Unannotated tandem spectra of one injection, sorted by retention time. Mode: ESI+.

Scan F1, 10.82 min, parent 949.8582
Ion m/z, Rel. Int.
88.1127, 410
883.7748, 818
899.7839, 916
919.8464, 2642
945.8670, 10000

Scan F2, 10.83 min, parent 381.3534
Ion m/z, Rel. Int.
60.0823, 553
102.1276, 10000
103.1315, 4016
381.3500, 1078

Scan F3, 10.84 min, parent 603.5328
Ion m/z, Rel. Int.
147.1181, 834
161.1326, 848
301.1436, 1063
381.3523, 834
383.3531, 10000
603.5365, 2944

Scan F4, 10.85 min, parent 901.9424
Ion m/z, Rel. Int.
369.3521, 10000
383.3667, 4221
601.5176, 643
602.5262, 1387
603.5359, 566
604.5431, 882
663.4627, 500
680.6310, 750
718.6500, 649
884.7929, 437

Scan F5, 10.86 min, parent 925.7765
Ion m/z, Rel. Int.
577.5239, 469
578.5234, 730
604.5397, 456
605.5458, 952
606.5527, 1154
607.5617, 1265
608.5689, 1385
634.5889, 708
907.7602, 716
907.8497, 10000

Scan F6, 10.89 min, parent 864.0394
Ion m/z, Rel. Int.
305.2440, 524
369.3500, 818
563.5413, 525
564.5411, 1202
589.5566, 504
590.5569, 1371
673.5901, 10000

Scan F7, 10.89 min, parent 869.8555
Ion m/z, Rel. Int.
579.5361, 10000
580.5390, 830
581.5421, 1499
582.5458, 1172
866.8247, 800

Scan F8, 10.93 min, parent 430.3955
Ion m/z, Rel. Int.
147.1151, 471
161.1311, 432
165.0905, 1279
166.0935, 612
369.3518, 10000
371.3575, 1847
386.3784, 735

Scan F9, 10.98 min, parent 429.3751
Ion m/z, Rel. Int.
149.0233, 6079
163.1111, 588
165.0909, 2605
167.0337, 400
177.0910, 296
191.1065, 292
205.1209, 367
279.1609, 360
391.2825, 1555
429.3746, 10000

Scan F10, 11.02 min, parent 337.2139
Ion m/z, Rel. Int.
59.0625, 10000
149.0225, 5557
150.0261, 6421
151.0282, 8857
206.0949, 421
207.0909, 1395
281.1650, 923
337.2106, 973

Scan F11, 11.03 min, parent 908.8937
Ion m/z, Rel. Int.
578.5231, 480
579.5353, 3694
593.5525, 1767
605.5511, 1082
606.5553, 3839
607.5634, 10000
608.5703, 2174
609.5726, 2542
621.5838, 478
634.5849, 559
635.5948, 1874
894.8518, 6077

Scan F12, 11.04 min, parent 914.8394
Ion m/z, Rel. Int.
579.5337, 1466
605.5508, 810
606.5552, 2681
607.5619, 4456
608.5720, 1656
609.5764, 1891
635.5963, 1462
894.8494, 559
908.7518, 439
908.8593, 10000

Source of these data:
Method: QTOF positive mode
Run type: pooled QC
Study: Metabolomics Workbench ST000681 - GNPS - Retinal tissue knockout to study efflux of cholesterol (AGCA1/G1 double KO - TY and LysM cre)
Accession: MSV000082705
